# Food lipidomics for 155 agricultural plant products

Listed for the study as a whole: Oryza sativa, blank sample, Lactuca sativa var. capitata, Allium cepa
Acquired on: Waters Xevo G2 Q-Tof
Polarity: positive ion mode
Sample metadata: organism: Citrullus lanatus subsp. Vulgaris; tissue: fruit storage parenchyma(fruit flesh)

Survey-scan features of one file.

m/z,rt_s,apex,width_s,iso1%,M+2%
612.484,263,9.9e2,19,-,-
794.595,263,8.2e2,11,-,-
906.612,263,6.5e2,6,-,-
778.553,264,6.7e2,17,-,-
689.540,264,5.9e2,15,-,-
598.437,264,5.1e2,11,-,-
188.952,265,5.9e2,14,-,-
813.613,265,4.4e2,7,-,-
169.132,266,8.5e2,29,-,-
741.524,266,5.6e2,8,-,-
830.624,270,7.0e2,17,-,-
804.586,270,6.7e2,11,-,-
761.405,270,6.1e2,7,-,-
1543.168,270,5.8e2,7,-,-
1549.195,272,7.7e2,10,-,-
1570.190,272,6.0e2,7,-,-
761.787,272,4.4e2,12,-,-
1504.170,274,8.5e2,14,-,-
814.620,274,7.1e2,7,-,-
824.558,276,5.9e2,7,-,-
748.600,276,3.8e2,14,-,-
603.529,276,3.7e2,7,-,-
716.539,276,3.0e2,13,-,-
149.932,277,1.1e3,27,-,-
587.446,277,7.5e2,6,-,-
938.680,278,9.6e2,5,-,-
766.531,278,5.9e2,9,-,-
724.575,278,5.6e2,6,-,-
142.123,278,4.8e2,18,-,-
1526.122,278,2.9e2,10,-,-
854.618,279,1.1e3,10,-,-
1503.122,279,9.6e2,6,-,-
605.550,279,8.0e2,13,-,-
788.502,279,7.4e2,12,-,-
855.640,279,4.1e2,14,-,-
429.381,279,3.9e2,14,-,-
171.146,280,8.3e2,18,-,-
188.954,283,7.6e2,13,-,-
786.417,283,4.4e2,10,-,-
643.520,283,3.5e2,6,-,-
169.134,285,8.4e2,13,-,-
392.289,285,5.5e2,5,-,-
855.622,285,3.1e2,11,-,-
803.637,286,1.1e3,8,-,-
916.700,286,1.1e3,6,-,-
815.665,286,3.4e2,11,-,-
190.959,287,8.3e2,11,-,-
551.416,287,7.3e2,6,-,-
598.451,288,7.5e2,10,-,-
612.471,288,5.4e2,8,-,-
592.503,288,4.4e2,9,-,-
279.160,288,3.3e2,7,-,-
629.474,288,3.1e2,11,-,-
650.565,290,1.0e3,12,-,-
584.461,291,7.9e2,11,57,-
838.648,291,7.0e2,6,-,-
614.486,291,3.8e2,12,-,-
714.492,291,3.3e2,11,-,-
612.493,291,3.0e2,6,-,-
759.544,292,8.0e2,8,-,-
149.026,292,7.8e2,14,-,-
649.543,292,6.1e2,11,-,-
640.499,293,1.1e3,8,-,-
763.600,293,9.2e2,14,-,-
190.957,293,7.5e2,13,-,-
655.471,293,7.3e2,9,-,-
183.149,293,6.9e2,10,-,-
573.481,293,6.8e2,9,-,-
552.424,293,5.6e2,8,-,-
770.572,293,5.6e2,13,-,-
279.154,293,4.4e2,8,-,-
155.118,293,4.2e2,17,-,-
672.533,293,2.9e2,6,-,-
199.170,294,5.1e2,8,-,-
611.188,296,9.0e2,6,-,-
848.672,296,3.3e2,7,-,-
719.540,296,3.1e2,10,-,-
772.592,297,5.3e2,9,-,-
217.104,297,3.4e2,6,-,-
792.624,299,7.2e2,10,-,-
704.580,299,5.4e2,3,-,-
171.141,299,4.4e2,7,-,-
151.123,299,4.1e2,4,-,-
811.611,299,8.3e2,8,-,-
429.370,299,6.4e2,9,-,-
763.581,299,4.2e2,17,-,-
584.512,299,3.3e2,7,-,-
597.431,299,3.0e2,7,-,-
571.453,300,6.5e2,5,-,-
685.544,300,3.9e2,4,-,-
158.159,300,3.3e2,26,-,-
816.589,300,6.0e2,7,-,-
167.035,300,4.2e2,19,-,-
788.436,300,3.9e2,8,-,-
842.619,300,3.9e2,6,-,-
828.616,300,3.7e2,9,-,-
788.788,301,7.8e2,9,-,-
826.582,301,6.3e2,7,-,-
828.572,301,3.6e2,5,-,-
155.114,301,3.5e2,4,-,-
149.022,302,8.1e2,25,-,-
450.356,302,6.3e2,4,-,-
777.618,302,5.6e2,5,-,-
427.377,302,4.3e2,12,-,-
629.484,302,3.4e2,3,-,-
581.462,302,3.4e2,8,-,-
555.450,303,7.9e2,4,-,-
853.655,303,7.3e2,6,-,-
818.577,303,5.0e2,8,-,-
156.135,303,4.3e2,3,-,-
818.656,303,3.3e2,12,-,-
783.568,303,9.7e2,12,-,-
788.514,303,8.9e2,6,-,-
775.565,303,6.7e2,6,-,-
582.469,303,4.5e2,7,-,-
832.673,303,4.4e2,4,-,-
726.595,303,4.3e2,8,-,-
845.601,303,3.6e2,7,-,-
797.559,305,8.0e2,6,-,-
653.583,305,6.0e2,11,-,-
812.632,305,3.9e2,8,-,-
600.492,306,5.3e2,7,-,-
313.271,306,4.1e2,8,-,-
610.473,307,1.0e3,20,-,-
816.637,307,9.4e2,7,-,-
568.430,307,8.8e2,14,-,-
139.121,307,3.4e2,9,-,-
624.561,308,8.2e2,7,-,-
155.120,308,3.9e2,16,-,-
147.932,309,1.0e3,14,-,-
625.644,309,6.3e2,5,-,-
171.155,309,4.4e2,14,-,-
169.139,309,4.3e2,11,-,-
339.285,309,4.0e2,11,-,-
151.116,309,3.6e2,17,-,-
575.504,310,1.0e3,11,-,-
188.959,310,9.3e2,20,-,-
427.370,310,7.3e2,7,-,-
190.958,310,7.1e2,24,-,-
337.273,310,6.5e2,8,-,-
129.101,310,4.2e2,9,-,-
800.618,310,3.6e2,6,-,-
171.149,311,8.3e2,10,-,-
684.592,311,4.7e2,7,-,-
142.122,311,4.5e2,9,-,-
692.608,311,3.5e2,9,-,-
752.629,311,3.5e2,6,-,-
643.510,311,3.4e2,12,-,-
549.408,311,3.2e2,14,-,-
595.478,312,7.4e2,8,-,-
651.578,312,5.6e2,11,-,-
536.433,312,3.8e2,8,-,-
760.466,312,3.7e2,3,-,-
139.125,312,3.7e2,24,-,-
450.355,312,3.5e2,6,-,-
392.286,313,7.8e2,7,-,-
642.523,313,6.4e2,7,-,-
572.463,314,3.0e2,8,-,-
758.585,315,1.1e3,12,-,-
650.572,315,1.1e3,9,-,-
619.529,315,1.0e3,8,-,-
550.411,315,5.0e2,8,-,-
677.580,316,1.1e3,11,-,-
893.538,316,8.1e2,4,60,-
556.456,316,5.8e2,14,-,-
666.602,316,3.2e2,4,-,-
903.757,317,1.0e3,4,41,-
199.178,317,6.0e2,6,-,-
171.147,317,6.0e2,17,-,-
568.446,317,4.6e2,14,-,-
338.342,317,4.4e2,7,-,-
850.717,317,3.9e2,5,-,-
814.649,318,8.0e2,9,-,-
183.149,318,6.2e2,18,-,-
828.629,318,5.0e2,5,-,-
427.369,318,4.4e2,6,-,-
798.615,318,3.5e2,8,-,-
545.512,320,6.7e2,5,-,-
149.018,320,5.3e2,8,-,-
814.597,320,4.2e2,5,-,-
669.408,320,3.9e2,6,-,-
141.094,320,3.5e2,4,-,-
586.544,320,7.2e2,7,-,-
785.588,321,6.3e2,6,-,-
128.108,321,5.8e2,16,-,-
756.549,321,4.9e2,10,-,-
690.514,321,4.0e2,12,-,-
688.486,321,3.5e2,8,-,-
870.625,322,7.0e2,13,-,-
142.124,322,6.7e2,15,-,-
207.158,322,5.6e2,5,-,-
301.218,322,4.3e2,23,-,-
671.552,322,3.5e2,5,-,-
796.582,322,6.5e2,4,-,-
600.491,322,6.0e2,6,-,-
551.497,322,3.7e2,6,-,-
279.156,322,3.4e2,5,-,-
171.148,323,1.0e3,11,-,-
783.593,323,4.3e2,4,-,-
685.186,323,3.6e2,4,-,-
